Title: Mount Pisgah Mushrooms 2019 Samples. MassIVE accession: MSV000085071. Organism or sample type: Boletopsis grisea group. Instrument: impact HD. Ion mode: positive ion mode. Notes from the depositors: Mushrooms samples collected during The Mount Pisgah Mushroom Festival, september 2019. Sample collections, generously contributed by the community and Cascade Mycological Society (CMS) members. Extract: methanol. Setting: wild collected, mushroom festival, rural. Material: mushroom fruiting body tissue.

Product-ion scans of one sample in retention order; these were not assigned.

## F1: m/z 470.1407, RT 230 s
# strong, 30-100%
291.0534, 309.0647
# medium, 10-30%
351.0776, 292.0570, 323.0448, 305.0335, 310.0686, 333.0661
# weak, 0-10%
263.0567, 352.0809, 324.0486, 306.0369, 215.0174, 293.0599

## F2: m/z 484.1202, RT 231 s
# strong, 30-100%
323.0448
# medium, 10-30%
305.0336, 324.0482
# weak, 0-10%
306.0370, 325.0510, 277.0372, 383.0685, 365.0571, 341.0560

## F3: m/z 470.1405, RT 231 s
# strong, 30-100%
291.0534, 309.0648
# medium, 10-30%
323.0448, 351.0776, 292.0570, 305.0334, 263.0566, 310.0680
# weak, 0-10%
333.0665, 324.0481, 352.0810, 453.1403, 306.0371, 215.0172

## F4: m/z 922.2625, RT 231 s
# strong, 30-100%
351.0775, 309.0651
# medium, 10-30%
352.0808, 291.0538, 323.0450
# weak, 0-10%
475.0956, 411.1019, 310.0684, 453.1134, 470.1397, 353.0848, 393.0893, 292.0571, 324.0476

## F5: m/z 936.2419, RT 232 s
# strong, 30-100%
323.0450, 484.1201
# medium, 10-30%
383.0689, 365.0579, 324.0483, 485.1230, 425.0811
# weak, 0-10%
489.0768, 366.0607, 384.0722, 407.0699, 426.0843, 325.0517, 486.1250

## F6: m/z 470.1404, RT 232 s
# strong, 30-100%
323.0449, 291.0533, 305.0335
# medium, 10-30%
324.0483, 309.0649, 351.0777, 306.0371, 292.0566
# weak, 0-10%
277.0368, 307.0467, 333.0664, 310.0682, 365.0567, 325.0535

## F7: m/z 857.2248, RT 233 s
# strong, 30-100%
391.1219, 392.0702
# medium, 10-30%
392.1238, 393.0718
# weak, 0-10%
395.0700, 353.0577, 393.1253, 323.0461, 394.0788, 322.0593, 396.0736, 349.0744, 335.0471, 367.0740

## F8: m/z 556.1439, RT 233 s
# strong, 30-100%
437.0819, 90.0263, 309.0646, 323.0435, 363.0406, 88.0832
# medium, 10-30%
324.0475, 479.0924, 353.0602, 291.0505, 395.0656, 335.0447, 438.0817, 325.0642

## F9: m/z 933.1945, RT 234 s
# strong, 30-100%
323.0451, 365.0576
# medium, 10-30%
324.0485, 425.0810, 366.0610
# weak, 0-10%
407.0701, 325.0508, 426.0844, 305.0337, 367.0632, 449.0822, 383.0685, 408.0738

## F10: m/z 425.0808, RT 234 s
# strong, 30-100%
305.0335, 323.0447, 277.0370
# medium, 10-30%
306.0373, 324.0483
# weak, 0-10%
278.0401, 307.0412, 295.0486, 325.0518

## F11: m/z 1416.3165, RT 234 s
# strong, 30-100%
425.0813, 484.1203, 365.0578, 323.0451
# medium, 10-30%
426.0851, 485.1237, 467.0934, 489.0761, 366.0615
# weak, 0-10%
324.0486, 407.0701, 468.0965, 427.0876, 486.1262

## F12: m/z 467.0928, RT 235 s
# strong, 30-100%
323.0449, 305.0335
# medium, 10-30%
324.0483
# weak, 0-10%
306.0373, 277.0373, 365.0571, 325.0512, 295.0489, 278.0409, 366.0602, 307.0401

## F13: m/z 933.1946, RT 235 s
# strong, 30-100%
323.0453, 365.0578
# medium, 10-30%
324.0486, 425.0811
# weak, 0-10%
366.0613, 407.0706, 325.0515, 426.0850, 382.0609, 305.0336, 383.0682, 367.0646, 449.0826

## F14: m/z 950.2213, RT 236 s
# strong, 30-100%
323.0454, 365.0581, 425.0815
# medium, 10-30%
484.1205, 324.0487, 426.0853, 366.0616
# weak, 0-10%
489.0769, 467.0933, 407.0708, 485.1234, 325.0512, 427.0869, 367.0638

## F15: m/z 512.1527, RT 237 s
# strong, 30-100%
309.0652, 291.0536
# medium, 10-30%
310.0684, 292.0570, 351.0774
# weak, 0-10%
215.0170, 411.1016, 263.0570, 311.0710, 393.0898, 352.0807, 293.0591, 412.1035

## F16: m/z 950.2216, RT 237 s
# strong, 30-100%
323.0452, 406.1224, 365.0581, 425.0816
# medium, 10-30%
484.1201, 324.0489, 407.1259, 366.0612
# weak, 0-10%
426.0854, 489.0764, 383.0690, 485.1231, 407.0727, 467.0921

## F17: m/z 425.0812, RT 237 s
# strong, 30-100%
305.0337, 323.0446, 277.0370
# medium, 10-30%
306.0371, 324.0481
# weak, 0-10%
255.2293, 278.0420, 295.0485, 307.0436, 321.0307, 339.0404, 340.0479, 235.0075, 405.1376

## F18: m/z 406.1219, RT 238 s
# strong, 30-100%
406.1224
# medium, 10-30%
363.0661, 377.0817
# weak, 0-10%
364.0708, 305.0340, 376.0742, 277.0371, 350.0572, 378.0858, 306.0386, 349.0495, 304.0494, 322.0579, 332.0463

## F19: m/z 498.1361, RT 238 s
# strong, 30-100%
323.0450
# medium, 10-30%
305.0337, 324.0483
# weak, 0-10%
306.0368, 325.0512, 277.0376, 383.0690, 365.0574, 341.0565

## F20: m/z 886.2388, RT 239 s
# strong, 30-100%
406.1221
# medium, 10-30%
407.1255, 405.1019
# weak, 0-10%
408.1281, 363.0888

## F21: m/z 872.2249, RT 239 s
# strong, 30-100%
406.1217
# medium, 10-30%
407.1253, 405.1016
# weak, 0-10%
408.1282, 363.0901

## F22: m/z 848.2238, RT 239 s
# strong, 30-100%
406.1220, 381.0530, 339.0414, 407.1263
# medium, 10-30%
411.0646, 405.1022, 323.0446, 321.0302, 382.0560
# weak, 0-10%
380.1574, 340.0448, 412.0684, 365.0565, 408.1248

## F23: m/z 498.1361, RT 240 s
# strong, 30-100%
323.0447
# medium, 10-30%
305.0336, 324.0480
# weak, 0-10%
306.0367, 277.0377, 325.0503, 365.0563, 383.0700, 341.0565, 291.0554, 309.0654, 295.0496

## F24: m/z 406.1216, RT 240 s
# strong, 30-100%
406.1259
# medium, 10-30%
376.0971, 305.0339, 363.0682, 349.0724, 304.0488, 322.0612, 323.0448, 377.0899
# weak, 0-10%
348.0652, 362.0802, 306.0373, 277.0373, 364.0712

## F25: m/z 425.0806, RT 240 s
# strong, 30-100%
323.0445, 305.0331
# medium, 10-30%
324.0482, 277.0367, 306.0371
# weak, 0-10%
340.0493, 295.0479, 365.0573, 325.0525, 278.0410, 307.0443, 341.0560, 309.0282, 121.0026

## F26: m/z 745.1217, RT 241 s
# strong, 30-100%
337.0245
# medium, 10-30%
365.0570, 321.0288, 338.0282, 309.0295, 339.0396, 323.0437, 405.1365, 425.0809, 322.0348
# weak, 0-10%
407.0698, 440.1078, 381.0537, 366.0627

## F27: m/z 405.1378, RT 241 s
# strong, 30-100%
405.1379, 362.0817
# medium, 10-30%
304.0494, 376.0975
# weak, 0-10%
363.0845, 322.0613, 349.0723, 348.0653, 276.0526, 305.0517, 294.0640, 321.0763, 331.0618, 377.1010

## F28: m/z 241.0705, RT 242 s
# strong, 30-100%
213.0739
# medium, 10-30%
241.0706, 214.0773
# weak, 0-10%
211.0584, 82.9831, 142.0549, 129.0452, 153.0476, 198.0491, 154.0556, 157.0438, 141.0465, 167.0646, 215.0816

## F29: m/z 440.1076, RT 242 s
# strong, 30-100%
440.1076, 362.0580, 121.0031
# medium, 10-30%
323.0447, 363.0610, 305.0339, 337.0609
# weak, 0-10%
322.0361, 311.0445, 339.0406, 321.0282, 367.0356, 371.0667, 306.0394

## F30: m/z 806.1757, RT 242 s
# strong, 30-100%
339.0405, 321.0292
# medium, 10-30%
381.0530, 340.0444, 322.0331, 687.1148
# weak, 0-10%
323.0429, 363.0415, 305.0331, 307.0481, 645.1031, 382.0580, 688.1194, 306.0401

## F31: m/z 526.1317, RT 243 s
# strong, 30-100%
365.0572, 323.0449
# medium, 10-30%
366.0607, 305.0333, 324.0482, 407.0693
# weak, 0-10%
306.0370, 367.0633, 425.0802, 408.0726, 325.0520, 383.0685

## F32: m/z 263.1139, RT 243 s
# strong, 30-100%
189.0719
# medium, 10-30%
171.0604, 143.0625, 145.0778
# weak, 0-10%
190.0750, 128.0377, 105.0429, 130.0536, 161.0388, 147.0584, 161.0745, 179.0506, 117.0446, 203.0523

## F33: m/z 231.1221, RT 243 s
# strong, 30-100%
161.0753, 143.0619, 128.0380
# medium, 10-30%
170.0885, 157.0810, 145.0421, 105.0432, 144.0674, 155.0632, 185.1135, 145.0780, 160.0670, 133.0759, 119.0595

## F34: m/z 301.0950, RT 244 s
# strong, 30-100%
213.0738
# medium, 10-30%
241.0706, 185.0402, 231.0861
# weak, 0-10%
214.0773, 185.0777, 167.0644, 157.0796, 259.0814, 142.0539, 129.0454, 170.0521, 211.0584, 155.0616

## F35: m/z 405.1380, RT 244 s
# strong, 30-100%
288.1294, 391.1612, 196.0240, 405.1373
# medium, 10-30%
323.0449, 220.0624, 305.0333, 206.0459, 246.0799, 232.0641, 320.1077, 262.1114, 306.1412, 218.0828

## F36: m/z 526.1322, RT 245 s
# strong, 30-100%
365.0573, 323.0450
# medium, 10-30%
366.0609, 305.0335, 324.0483, 309.0645, 407.0692
# weak, 0-10%
291.0534, 306.0371, 408.0732, 367.0634, 325.0521, 425.0808, 310.0677

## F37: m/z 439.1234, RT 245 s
# strong, 30-100%
439.1238, 361.0732, 348.0652
# medium, 10-30%
323.0450, 305.0334
# weak, 0-10%
362.0763, 349.0686, 91.0253, 304.0489, 322.0572, 335.0450, 277.0366, 306.0412, 276.0527

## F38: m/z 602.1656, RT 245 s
# strong, 30-100%
423.0803, 424.0838
# medium, 10-30%
441.0915
# weak, 0-10%
395.0846, 483.1036, 425.0860, 442.0953, 363.0421, 465.0924, 396.0883, 484.1069, 525.1160, 335.0455, 413.0960

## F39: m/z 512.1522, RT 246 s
# strong, 30-100%
309.0649, 351.0768, 323.0448, 291.0536
# medium, 10-30%
365.0573, 305.0334, 310.0688, 324.0482, 352.0802, 292.0569
# weak, 0-10%
366.0602, 333.0660, 215.0185, 306.0366

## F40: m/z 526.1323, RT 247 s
# strong, 30-100%
323.0450, 365.0575, 505.1944, 265.0701
# medium, 10-30%
305.0333, 324.0487, 366.0611, 506.1976, 309.0652, 281.0447, 243.0867
# weak, 0-10%
407.0687, 325.0582, 348.0659

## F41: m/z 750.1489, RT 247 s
# strong, 30-100%
701.0941, 243.0864, 323.0444, 659.0831, 702.0975
# medium, 10-30%
615.0913, 512.1532, 660.0856, 631.0881, 673.0984, 641.0728, 703.0996
# weak, 0-10%
616.0957, 324.0492

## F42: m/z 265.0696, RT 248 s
# strong, 30-100%
265.0697
# medium, 10-30%
151.0529
# weak, 0-10%
193.1027, 147.0942, 189.0709, 105.0420, 200.0595, 199.0630, 119.0599, 203.0538, 145.0801, 185.0381, 133.0780, 151.0874

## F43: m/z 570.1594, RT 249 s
# strong, 30-100%
367.0731, 325.0606, 307.0491
# medium, 10-30%
368.0765, 349.0618
# weak, 0-10%
409.0851, 326.0639, 469.1085, 451.0977, 308.0525, 289.0376, 350.0652, 493.1093, 369.0790

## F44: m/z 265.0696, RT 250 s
# strong, 30-100%
265.0695
# medium, 10-30%
263.0539
# weak, 0-10%
159.0602, 185.0400, 121.0756, 188.0961, 151.0544, 223.0495, 128.0387, 159.0875, 203.0516, 221.0634, 131.0618, 201.1123

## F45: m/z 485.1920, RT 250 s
# strong, 30-100%
243.0866, 323.0447
# medium, 10-30%
305.0335, 324.0479, 244.0903
# weak, 0-10%
241.0706, 306.0374, 215.0899, 365.0576, 325.0515, 242.0727, 277.0371, 383.0682, 187.0545

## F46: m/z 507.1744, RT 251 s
# strong, 30-100%
265.0696, 323.0448, 365.0567
# medium, 10-30%
266.0738, 305.0329
# weak, 0-10%
263.0541, 324.0480, 366.0602, 407.0701, 325.0564, 243.0861, 306.0380, 244.0904, 307.0493

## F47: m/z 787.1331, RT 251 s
# strong, 30-100%
337.0247
# medium, 10-30%
338.0281, 321.0292, 643.0880
# weak, 0-10%
339.0381, 322.0356, 309.0284, 305.0330, 381.0518, 745.1202, 379.0380, 307.0477, 644.0930, 661.0988

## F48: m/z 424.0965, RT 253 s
# strong, 30-100%
292.0488, 307.0381, 349.0489, 322.0605, 279.0409
# medium, 10-30%
293.0517, 410.0800, 121.0033, 310.0597, 308.0413, 323.0513, 424.0966, 294.0635, 305.0339

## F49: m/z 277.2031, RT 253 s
# strong, 30-100%
189.0719
# medium, 10-30%
171.0600, 260.0368
# weak, 0-10%
145.0787, 190.0759, 143.0628, 105.0429, 128.0378, 275.0598, 130.0534, 161.0745, 93.0414, 91.0256, 107.0586

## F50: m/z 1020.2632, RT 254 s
# strong, 30-100%
365.0576, 425.0810, 526.1321, 323.0449
# medium, 10-30%
366.0608, 407.0695, 527.1345, 426.0846, 467.0927
# weak, 0-10%
324.0481, 408.0729, 449.0815, 367.0630, 528.1368

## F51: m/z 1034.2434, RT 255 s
# strong, 30-100%
365.0578, 425.0813, 526.1324, 323.0450
# medium, 10-30%
366.0609, 527.1351, 426.0848, 467.0931, 407.0698
# weak, 0-10%
324.0482, 528.1374, 367.0632, 468.0967, 449.0820

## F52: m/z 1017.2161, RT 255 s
# strong, 30-100%
365.0576, 323.0450, 407.0699
# medium, 10-30%
425.0811, 366.0610
# weak, 0-10%
382.0613, 467.0930, 408.0733, 324.0483, 449.0821, 491.0943, 426.0846, 526.1324, 424.0729

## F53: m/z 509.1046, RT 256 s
# strong, 30-100%
323.0450
# medium, 10-30%
365.0575, 324.0486, 305.0336
# weak, 0-10%
366.0609, 306.0374, 325.0512, 407.0696, 277.0370

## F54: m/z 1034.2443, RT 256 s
# strong, 30-100%
365.0581, 526.1326, 425.0818
# medium, 10-30%
323.0453, 366.0613, 527.1356, 426.0851
# weak, 0-10%
467.0935, 407.0701, 324.0488, 528.1376, 367.0638, 531.0883, 468.0971

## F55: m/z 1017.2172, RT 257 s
# strong, 30-100%
365.0579, 323.0453
# medium, 10-30%
407.0703, 425.0814, 366.0614, 526.1324
# weak, 0-10%
467.0933, 324.0484, 408.0738, 449.0825, 426.0855, 491.0949, 305.0338, 382.0620

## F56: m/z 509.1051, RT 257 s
# strong, 30-100%
323.0451
# medium, 10-30%
365.0577, 324.0486, 305.0337
# weak, 0-10%
366.0611, 306.0371, 351.0777, 325.0511, 291.0539, 407.0701, 277.0373, 383.0694

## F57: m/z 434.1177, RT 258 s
# strong, 30-100%
434.1179, 392.1061
# medium, 10-30%
393.1094
# weak, 0-10%
377.0823, 350.0569, 305.0343, 419.0937, 394.1126, 349.0497, 332.0461, 323.0455, 378.0865, 277.0363, 306.0373

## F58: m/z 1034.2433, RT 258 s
# strong, 30-100%
365.0574, 526.1317, 425.0816
# medium, 10-30%
323.0450, 366.0606, 527.1354
# weak, 0-10%
426.0851, 531.0878, 407.0702, 467.0927, 434.1177, 324.0491, 528.1354, 367.0652

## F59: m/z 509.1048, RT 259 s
# strong, 30-100%
323.0447
# medium, 10-30%
365.0572, 324.0484, 305.0338, 351.0775
# weak, 0-10%
291.0542, 366.0600, 309.0646, 306.0367, 325.0513, 407.0696, 333.0646, 277.0375, 352.0818

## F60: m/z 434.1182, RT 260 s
# strong, 30-100%
136.0379, 391.1216
# medium, 10-30%
432.2905, 349.0726, 392.1201, 322.0607
# weak, 0-10%
348.0649, 304.0490, 137.0395, 331.0618, 393.0945, 305.0440, 276.0521, 418.1119
